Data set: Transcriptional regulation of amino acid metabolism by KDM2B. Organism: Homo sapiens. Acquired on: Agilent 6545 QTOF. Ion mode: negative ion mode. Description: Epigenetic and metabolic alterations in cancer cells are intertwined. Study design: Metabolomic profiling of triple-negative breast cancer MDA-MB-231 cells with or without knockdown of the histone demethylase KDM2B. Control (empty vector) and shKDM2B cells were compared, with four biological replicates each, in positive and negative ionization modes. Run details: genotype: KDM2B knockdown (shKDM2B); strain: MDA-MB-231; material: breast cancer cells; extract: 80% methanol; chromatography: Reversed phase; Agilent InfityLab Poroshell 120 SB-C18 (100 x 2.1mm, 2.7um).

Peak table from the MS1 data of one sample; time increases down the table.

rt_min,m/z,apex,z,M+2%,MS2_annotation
15.95,250.145,4.9e5,-,-,
15.99,269.213,8.3e5,1,-,
16.04,285.207,5.3e5,1,-,
16.14,271.228,9.8e5,1,2,
16.18,265.148,8.9e6,1,4,
16.20,276.161,4.2e5,-,-,
16.39,243.196,5.1e5,1,-,
16.47,297.153,1.6e6,1,-,
16.49,269.213,4.9e5,1,-,
16.59,271.228,3.8e5,1,-,
16.69,175.020,3.8e5,-,-,
16.73,269.213,5.9e5,1,-,
16.74,309.174,9.0e5,1,-,
16.74,377.200,5.6e5,1,4,
16.90,257.212,5.9e5,1,-,
16.92,279.163,4.6e5,1,4,
16.93,190.928,6.9e5,-,-,
16.96,297.243,6.1e5,1,-,
17.01,299.259,5.8e5,1,3,
17.02,269.213,1.1e6,1,-,
17.04,353.200,4.2e5,1,5,
17.19,311.169,3.1e6,1,4,
17.36,271.228,2.4e6,1,2,C16H31O3-
17.65,293.179,2.1e6,1,5,
17.66,271.228,1.1e6,1,2,
17.66,297.243,3.9e5,1,-,
17.79,285.244,3.9e5,1,-,C17H33O3-
17.84,473.283,3.7e5,1,6,
17.91,297.243,6.4e5,1,-,
17.94,325.185,2.5e6,1,-,
17.94,581.528,5.3e5,1,-,
18.00,457.372,8.3e5,-,-,
18.09,535.387,1.7e6,-,-,
18.09,549.401,5.6e5,-,-,
18.15,536.389,5.9e5,-,-,
18.21,609.557,4.7e5,-,-,
18.24,299.259,1.8e6,1,2,
18.31,283.264,6.2e5,1,-,
18.50,247.058,3.8e5,-,-,
18.52,177.018,6.0e5,-,-,
18.58,176.022,4.7e5,-,-,
18.59,235.041,7.8e5,-,-,
18.62,274.061,3.7e5,-,-,
18.64,276.054,1.8e6,-,-,
18.64,249.020,1.6e6,-,-,
18.64,277.050,1.2e6,-,-,
18.64,275.058,1.1e6,-,-,
18.64,231.050,1.1e6,-,-,
18.64,234.045,8.2e5,-,-,
18.64,320.061,6.0e5,-,-,
18.64,246.062,5.3e5,-,-,
18.64,290.070,4.3e5,-,-,
18.65,232.047,2.2e6,-,-,
18.65,233.043,1.8e6,-,-,
18.65,188.039,3.9e5,-,-,
18.68,159.007,1.3e6,-,-,
18.68,158.011,9.3e5,-,-,
18.68,119.031,5.1e5,-,-,
18.69,204.017,5.2e6,-,-,
18.69,105.016,2.2e6,-,-,
18.69,174.955,1.8e6,-,-,
18.69,104.019,1.1e6,-,-,
18.69,247.028,5.9e5,-,-,
18.69,116.999,3.6e5,-,-,
18.71,203.020,1.4e6,-,-,
18.71,191.034,5.9e5,-,-,
18.71,190.038,5.1e5,-,-,
18.71,319.064,4.8e5,-,-,
18.71,150.025,4.3e5,-,-,
18.72,219.027,4.6e6,-,-,
18.72,248.024,1.6e6,-,-,
18.72,151.021,9.2e5,-,-,
18.72,237.038,3.6e5,-,-,
18.73,205.013,7.3e6,1,-,
18.73,221.025,1.1e6,-,-,
18.73,189.035,4.0e5,-,-,
18.74,131.012,6.0e5,-,-,
18.74,130.016,4.6e5,-,-,
18.74,236.041,4.4e5,-,-,
18.75,218.031,5.1e6,-,-,
18.76,220.029,1.0e6,-,-,
18.78,261.042,2.5e6,-,-,
18.78,260.046,7.7e5,-,-,
18.78,140.993,3.8e5,-,-,
18.79,217.034,2.3e6,-,-,
18.79,305.049,9.2e5,-,-,
18.79,174.023,6.5e5,-,-,
18.83,179.014,4.4e5,-,-,
18.83,304.052,3.9e5,-,-,
18.84,263.034,2.7e6,-,-,
18.85,262.038,4.0e6,-,-,
18.85,216.038,5.6e5,-,-,
18.86,306.045,1.2e6,-,-,
18.86,307.041,7.1e5,-,-,
19.88,96.959,2.7e6,-,-,
20.07,505.988,4.1e5,-,-,
